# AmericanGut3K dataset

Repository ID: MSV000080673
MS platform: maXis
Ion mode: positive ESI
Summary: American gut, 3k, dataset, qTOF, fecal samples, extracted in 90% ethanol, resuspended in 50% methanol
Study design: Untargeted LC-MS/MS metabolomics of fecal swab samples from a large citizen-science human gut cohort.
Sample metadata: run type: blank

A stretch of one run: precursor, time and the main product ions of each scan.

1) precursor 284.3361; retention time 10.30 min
#Ion m/z,Height
80.9453,999
136.0871,380
147.0518,571
196.9666,349
216.9154,412
217.9245,412
224.0967,412
240.2578,349
241.2656,349
282.2780,507

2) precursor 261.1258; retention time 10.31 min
#Ion m/z,Height
90.9716,585
91.9810,385
126.0257,999
134.0812,500
144.0555,485
149.0320,414
191.9024,357
192.0753,414
241.2765,485
259.1119,371

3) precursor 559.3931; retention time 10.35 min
#Ion m/z,Height
80.9482,871
122.9809,743
136.9328,973
158.9622,999
159.0362,768
168.0403,743
214.0882,768
216.9151,896
343.2214,717
545.6163,896

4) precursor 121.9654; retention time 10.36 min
#Ion m/z,Height
121.9654,999
122.0682,420
122.0935,199

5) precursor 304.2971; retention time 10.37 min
#Ion m/z,Height
87.9763,283
104.0102,280
147.0139,160
151.0101,257
168.0374,373
170.0287,224
190.0172,548
212.2335,283
258.0049,306
304.2991,999

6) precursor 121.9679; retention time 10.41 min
#Ion m/z,Height
82.0617,127
83.0588,92
121.9657,999

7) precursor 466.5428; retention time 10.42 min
#Ion m/z,Height
83.0830,44
101.0627,61
156.1042,46
158.9655,47
162.9952,71
226.9494,43
228.9543,49
347.2780,41
407.2552,46
466.5379,999

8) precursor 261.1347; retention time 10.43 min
#Ion m/z,Height
90.9734,999
126.0246,971
132.9848,638
136.0850,694
160.1001,749
169.0893,583
193.0761,916
196.9796,610
244.1703,444

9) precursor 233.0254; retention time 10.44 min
#Ion m/z,Height
87.9762,775
104.0082,999
105.0015,210
122.0155,147
147.0132,890
148.0088,128
162.9926,103
185.8879,82
190.9058,105
231.1250,98

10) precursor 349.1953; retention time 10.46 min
#Ion m/z,Height
93.0285,451
125.0155,483
174.0866,419
230.9244,515
233.0374,403
236.1311,451
289.0841,451
305.2668,355
307.9769,435
347.1797,999

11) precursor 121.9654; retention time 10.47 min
#Ion m/z,Height
83.0603,132
95.0603,255
121.9656,999

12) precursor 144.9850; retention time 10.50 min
#Ion m/z,Height
121.9651,999
131.9606,207
